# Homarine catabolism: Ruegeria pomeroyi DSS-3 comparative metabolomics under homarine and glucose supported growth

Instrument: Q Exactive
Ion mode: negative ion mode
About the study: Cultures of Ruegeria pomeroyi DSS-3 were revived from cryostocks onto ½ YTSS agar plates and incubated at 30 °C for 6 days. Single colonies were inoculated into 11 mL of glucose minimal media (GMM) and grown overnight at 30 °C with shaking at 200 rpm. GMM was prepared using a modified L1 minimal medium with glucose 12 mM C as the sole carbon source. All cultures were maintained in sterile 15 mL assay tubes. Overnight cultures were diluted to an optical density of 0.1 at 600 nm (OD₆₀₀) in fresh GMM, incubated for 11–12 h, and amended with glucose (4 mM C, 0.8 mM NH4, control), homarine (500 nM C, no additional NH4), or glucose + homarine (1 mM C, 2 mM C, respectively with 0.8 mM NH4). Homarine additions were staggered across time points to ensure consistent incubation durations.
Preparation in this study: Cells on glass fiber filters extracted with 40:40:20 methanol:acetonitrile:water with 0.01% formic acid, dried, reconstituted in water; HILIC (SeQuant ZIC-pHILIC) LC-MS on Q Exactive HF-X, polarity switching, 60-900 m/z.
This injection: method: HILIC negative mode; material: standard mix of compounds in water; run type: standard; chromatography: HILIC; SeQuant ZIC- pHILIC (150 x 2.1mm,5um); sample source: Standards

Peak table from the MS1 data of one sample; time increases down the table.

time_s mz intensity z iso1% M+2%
176 304.016 1.2e5 - - -
177 61.017 1.2e5 - - -
177 118.004 4.7e4 - - -
178 162.078 9.4e4 - - -
178 99.925 6.9e4 - - -
178 80.011 5.9e4 - - -
178 226.931 5.8e4 - - -
178 61.027 4.0e4 - - -
179 137.035 7.4e4 - - -
179 474.286 4.5e4 - - -
180 123.898 3.8e4 - - -
181 194.939 1.2e5 - - -
182 241.217 3.7e4 - - -
183 206.162 3.9e4 - - -
183 118.040 2.4e5 - - -
183 144.056 1.7e5 - - -
183 198.078 1.2e5 - - -
183 89.013 8.8e4 - - -
183 225.089 7.8e4 - - -
183 146.035 7.3e4 - - -
183 200.094 6.3e4 - - -
183 173.046 6.1e4 - - -
183 156.056 5.7e4 - - -
183 184.062 5.7e4 - - -
183 164.046 4.6e4 - - -
184 310.902 1.4e5 - - -
184 133.059 5.3e4 - - -
184 87.008 4.9e4 - - -
184 171.102 4.6e4 - - -
185 109.051 6.6e4 - - -
185 160.062 4.7e4 - - -
185 116.034 4.6e4 - - -
185 191.093 4.4e4 - - -
185 176.082 4.2e4 - - -
186 135.067 1.0e5 - - -
186 135.055 6.4e4 - - -
186 185.082 5.0e4 - - -
186 123.066 4.9e4 - - -
186 82.960 4.8e4 - - -
187 248.080 5.2e4 - - -
187 336.899 4.5e4 - - -
188 152.038 8.8e4 - - -
188 99.925 5.4e4 - - -
188 210.078 4.5e4 - - -
189 115.006 5.2e4 - - -
189 226.926 5.2e4 - - -
190 61.016 2.0e5 - - -
190 80.916 6.3e4 - - -
190 182.996 6.0e4 - - -
190 258.921 5.5e4 - - -
191 108.021 4.5e5 - - -
191 97.039 1.8e5 - - -
191 122.035 1.3e5 - - -
191 67.029 1.1e5 - - -
191 152.046 5.1e4 - - -
191 92.032 4.8e4 - - -
191 110.043 4.2e4 - - -
192 150.066 1.7e5 - - -
192 153.981 6.1e4 - - -
194 95.975 6.6e4 - - -
195 110.975 2.9e5 - - -
195 199.170 1.2e5 - - -
195 226.920 4.5e4 - - -
195 72.992 3.8e4 - - -
196 165.019 7.3e4 - - -
196 61.037 5.5e4 - - -
197 437.087 3.8e4 - - -
197 84.019 6.9e4 - - -
197 80.011 6.0e4 - - -
197 119.024 5.1e4 - - -
198 61.115 1.5e5 - - -
198 238.128 5.9e4 - - -
198 325.184 5.8e4 - - -
199 69.008 1.2e5 - - -
199 94.029 7.7e4 - - -
199 140.985 7.2e4 - - -
199 112.014 6.9e4 - - -
199 404.962 6.4e4 - - -
199 202.073 5.5e4 - - -
199 110.043 5.1e4 - - -
200 211.058 3.0e5 - - -
200 61.005 5.0e4 - - -
201 82.953 3.2e5 - - -
201 326.985 1.5e5 - - -
202 110.991 3.1e5 - - -
202 61.998 1.0e5 - - -
202 190.073 9.5e4 - - -
202 107.013 9.4e4 - - -
202 161.046 7.9e4 - - -
202 98.035 5.9e4 - - -
202 135.030 5.6e4 - - -
203 61.016 3.3e5 - - -
203 84.950 1.5e5 - - -
203 123.008 1.3e5 - - -
203 95.013 8.1e4 - - -
203 164.034 4.8e4 - - -
204 200.094 6.0e4 - - -
205 96.984 1.5e5 - - -
205 151.003 1.4e5 - - -
205 123.901 5.5e4 - - -
205 123.019 4.5e4 - - -
206 149.059 2.4e5 - - -
206 210.059 1.2e5 - - -
206 227.201 1.2e5 - - -
206 226.920 6.9e4 - - -
206 152.046 5.0e4 - - -
207 61.017 4.4e5 - - -
207 74.024 2.6e5 - - -
207 166.998 1.6e5 - - -
207 89.013 1.3e5 - - -
207 173.046 1.0e5 - - -
207 187.062 9.1e4 - - -
207 156.056 8.8e4 - - -
207 160.051 7.8e4 - - -
207 119.060 7.6e4 - - -
207 146.046 6.9e4 - - -
207 61.036 1.1e5 - - -
207 194.939 6.5e4 - - -
208 130.040 3.1e5 - - -
208 61.001 3.0e5 - - -
208 90.009 1.6e5 - - -
208 116.024 1.1e5 - - -
208 438.916 6.7e4 - - -
208 135.055 6.6e4 - - -
209 107.043 3.7e5 - - -
209 320.084 8.3e4 - - -
209 311.169 7.0e4 - - -
209 148.988 5.0e4 - - -
210 133.038 1.8e5 - - -
211 360.939 2.8e5 - - -
211 76.011 5.0e4 - - -
212 215.074 1.8e5 - - -
212 292.192 9.0e4 - - -
212 135.030 5.4e4 - - -
212 219.000 5.0e4 - - -
213 112.014 6.9e4 - - -
213 464.913 5.9e4 - - -
214 109.995 2.6e5 - - -
214 283.961 8.6e4 - - -
214 284.958 8.1e4 - - -
214 208.921 6.0e4 - - -
215 240.982 1.9e5 - - -
215 123.948 5.8e4 - - -
215 144.066 5.3e4 - - -
215 116.034 4.8e4 - - -
215 123.905 4.7e4 - - -
216 105.045 3.6e5 - - -
216 134.035 2.2e5 - - -
216 66.008 2.2e5 - - -
216 445.110 1.5e5 - - -
216 90.009 1.2e5 - - -
216 96.008 8.5e4 - - -
216 115.039 5.1e4 - - -
216 170.996 4.9e4 - - -
217 120.056 4.5e5 - - -
217 131.035 2.6e5 - - -
217 81.952 1.1e5 - - -
217 89.013 8.9e4 - - -
217 94.029 5.0e4 - - -
217 225.089 4.9e4 - - -
218 100.945 2.1e5 - - -
218 214.080 1.5e5 - - -
218 206.162 4.7e4 - - -
219 191.093 3.9e4 - - -
220 315.088 8.3e4 - - -
222 146.024 4.0e4 - - -
223 121.051 3.3e5 - - -
223 133.051 3.0e5 - - -
223 130.040 3.0e5 - - -
223 110.035 2.9e5 - - -
223 136.051 2.8e5 - - -
223 118.040 2.7e5 - - -
223 163.062 2.5e5 - - -
223 131.035 2.4e5 - - -
223 150.066 2.4e5 - - -
223 148.051 2.3e5 - - -
223 159.067 2.3e5 - - -
223 186.078 2.3e5 - - -
223 107.024 2.2e5 - - -
223 124.051 2.2e5 - - -
223 171.067 2.2e5 - - -
223 157.051 2.0e5 - - -
223 147.067 1.9e5 - - -
223 108.055 1.6e5 - - -
223 96.055 1.5e5 - - -
223 93.008 1.4e5 - - -
223 173.082 1.4e5 - - -
223 162.066 1.4e5 - - -
223 177.077 1.2e5 - - -
223 149.046 1.2e5 - - -
223 146.071 1.1e5 - - -
223 135.067 1.1e5 - - -
223 172.062 1.0e5 - - -
223 162.078 9.8e4 - - -
223 161.082 9.3e4 - - -
223 189.077 9.1e4 - - -
223 119.060 7.8e4 - - -
223 165.077 6.2e4 - - -
223 173.046 5.4e4 - - -
224 82.029 4.0e5 - - -
224 66.008 3.0e5 - - -
224 111.055 2.3e5 - - -
224 122.035 2.2e5 - - -
224 138.066 2.1e5 - - -
224 175.062 1.7e5 - - -
224 67.029 1.3e5 - - -
224 76.987 1.0e5 - - -
224 198.078 1.0e5 - - -
224 160.062 7.6e4 - - -
224 84.019 6.7e4 - - -
224 135.030 6.7e4 - - -
224 200.094 6.6e4 - - -
224 142.040 4.8e4 - - -
224 122.071 3.8e4 - - -
225 107.036 3.6e5 - - -
225 272.883 8.0e4 - - -
225 258.921 5.0e4 - - -
226 195.905 7.7e4 - - -
226 80.916 6.6e4 - - -
226 298.004 5.9e4 - - -
228 310.902 6.4e4 - - -
228 238.127 5.8e4 - - -
228 292.892 4.9e4 - - -
228 61.037 4.6e4 - - -
228 61.004 4.3e4 - - -
229 126.904 1.4e5 - - -
229 304.016 7.9e4 - - -
229 418.960 6.5e4 - - -
229 135.970 3.8e4 - - -
230 174.954 6.4e4 - - -
231 157.011 4.8e4 - - -
231 84.027 4.4e4 - - -
231 108.038 4.2e4 - - -
232 339.983 2.4e5 - - -
233 417.960 2.0e5 - - -
233 179.997 1.3e5 - - -
233 232.924 1.0e5 - - -
233 495.938 5.2e4 - - -
233 137.939 4.2e4 - - -
234 115.006 5.7e4 - - -
234 87.008 5.3e4 - - -
234 134.972 4.5e4 - - -
234 72.992 4.2e4 - - -
235 82.048 1.1e5 - - -
235 167.017 1.1e5 - - -
235 106.980 6.7e4 - - -
236 112.014 5.8e4 - - -
236 123.955 5.1e4 - - -
237 214.080 1.4e5 - - -
237 355.025 1.1e5 - - -
238 118.040 2.4e5 - - -
238 123.019 4.7e4 - - -
239 187.999 1.7e5 - - -
239 142.050 1.3e5 - - -
239 110.043 7.3e4 - - -
240 130.040 2.9e5 - - -
240 134.035 2.4e5 - - -
240 163.062 2.1e5 - - -
240 99.019 2.0e5 - - -
240 186.078 1.5e5 - - -
240 67.029 1.3e5 - - -
240 72.008 7.5e4 - - -
240 140.045 6.5e4 - - -
240 98.035 6.4e4 - - -
240 377.105 5.6e4 - - -
240 135.030 5.5e4 - - -
240 161.046 5.3e4 - - -
241 380.714 4.5e5 - - -
241 145.051 4.4e5 - - -
241 120.056 4.2e5 - - -
241 61.017 3.9e5 - - -
241 226.830 2.5e5 - - -
241 157.051 2.2e5 - - -
241 131.035 2.1e5 - - -
241 171.067 2.1e5 - - -
241 378.848 1.7e5 - - -
241 312.871 1.6e5 - - -
241 146.071 1.2e5 - - -
241 172.062 1.1e5 - - -
241 116.024 1.1e5 - - -
241 119.060 9.1e4 - - -
241 146.035 8.2e4 - - -
241 187.062 8.1e4 - - -
241 61.026 6.9e4 - - -
241 226.908 6.8e4 - - -
241 216.089 6.8e4 - - -
241 133.040 6.7e4 - - -
241 325.184 6.4e4 - - -
241 185.082 6.1e4 - - -
241 156.996 6.1e4 - - -
241 156.056 5.6e4 - - -
241 333.043 5.3e4 - - -
241 84.019 4.9e4 - - -
242 301.870 6.8e4 - - -
242 144.066 5.6e4 - - -
242 211.912 4.2e4 - - -
243 104.024 6.3e4 - - -
243 188.093 5.8e4 - - -
244 473.282 1.2e5 - - -
245 316.739 2.5e5 - - -
245 318.737 1.4e5 - - -
245 443.644 9.6e4 - - -
245 250.996 8.0e4 - - -
247 63.991 9.9e4 - - -
247 215.837 7.2e4 - - -
247 123.907 4.4e4 - - -
247 235.953 1.5e5 - - -
248 313.931 9.7e4 - - -
249 72.008 6.5e4 - - -
250 168.049 6.5e4 - - -
252 417.960 1.7e5 - - -
252 248.080 4.9e4 - - -
252 283.637 4.3e4 - - -
252 87.019 3.7e4 - - -
254 169.017 5.9e4 - - -
255 112.014 5.1e4 - - -
256 165.077 5.1e4 - - -
256 137.046 3.9e4 - - -
256 115.002 3.9e4 - - -
257 153.018 4.1e4 - - -
258 61.016 2.1e5 - - -
259 61.017 1.9e5 - - -
259 89.013 7.5e4 - - -
259 190.073 7.2e4 - - -
259 146.054 4.1e4 - - -
260 200.094 4.5e4 - - -
260 121.003 4.0e4 - - -
260 215.009 3.8e4 - - -
261 114.933 5.8e4 - - -
261 123.901 4.1e4 - - -
261 185.082 4.0e4 - - -
262 134.035 1.9e5 - - -
262 76.987 7.3e4 - - -
262 76.011 6.4e4 - - -
262 98.035 4.9e4 - - -
262 118.004 4.6e4 - - -
262 474.286 4.1e4 - - -
264 265.157 4.4e4 - - -
265 69.008 1.4e5 - - -
265 292.892 1.3e5 - - -
265 161.082 8.8e4 - - -
265 84.019 5.6e4 - - -
265 336.899 4.4e4 - - -
265 123.908 3.8e4 - - -
266 195.905 9.4e4 - - -
266 370.869 4.9e4 - - -
266 183.067 4.8e4 - - -
266 137.939 4.8e4 - - -
267 174.954 1.6e5 - - -
267 214.080 1.3e5 - - -
268 192.911 4.6e4 - - -
269 78.918 4.6e4 - - -
270 310.902 1.9e5 1 25 -
270 194.939 1.1e5 - - -
270 114.018 1.0e5 - - -
270 84.044 5.2e4 - - -
271 233.924 6.1e4 - - -
272 120.056 4.5e5 - - -
272 134.035 4.2e5 - - -
272 148.051 4.1e5 - - -
272 163.062 4.0e5 - - -
272 122.035 3.7e5 - - -
272 135.067 3.7e5 - - -
272 123.055 3.4e5 - - -
272 110.035 3.3e5 - - -
272 133.051 3.3e5 - - -
272 150.066 3.0e5 - - -
272 175.062 3.0e5 - - -
272 95.024 3.0e5 - - -
272 147.067 2.7e5 - - -
272 111.055 2.6e5 - - -
272 138.066 2.4e5 - - -
272 97.039 2.3e5 - - -
272 108.019 2.3e5 - - -
272 108.055 2.2e5 - - -
272 134.071 2.0e5 - - -
272 177.077 1.8e5 - - -
272 202.073 1.8e5 - - -
272 162.066 1.8e5 - - -
272 98.024 1.7e5 - - -
272 130.050 1.6e5 - - -
272 149.046 1.5e5 - - -
272 189.077 1.4e5 - - -
272 173.082 1.4e5 - - -
272 161.046 1.4e5 - - -
272 67.029 1.3e5 - - -
272 113.034 1.2e5 - - -
272 135.055 1.1e5 - - -
272 104.024 1.0e5 - - -
272 160.062 1.0e5 - - -
272 152.046 9.3e4 - - -
272 140.046 8.6e4 - - -
272 225.089 8.5e4 - - -
272 98.035 8.4e4 - - -
272 123.019 8.4e4 - - -
272 190.073 8.3e4 - - -
272 165.077 8.1e4 - - -
272 151.062 8.1e4 - - -
272 191.093 7.3e4 - - -
272 216.089 7.2e4 - - -
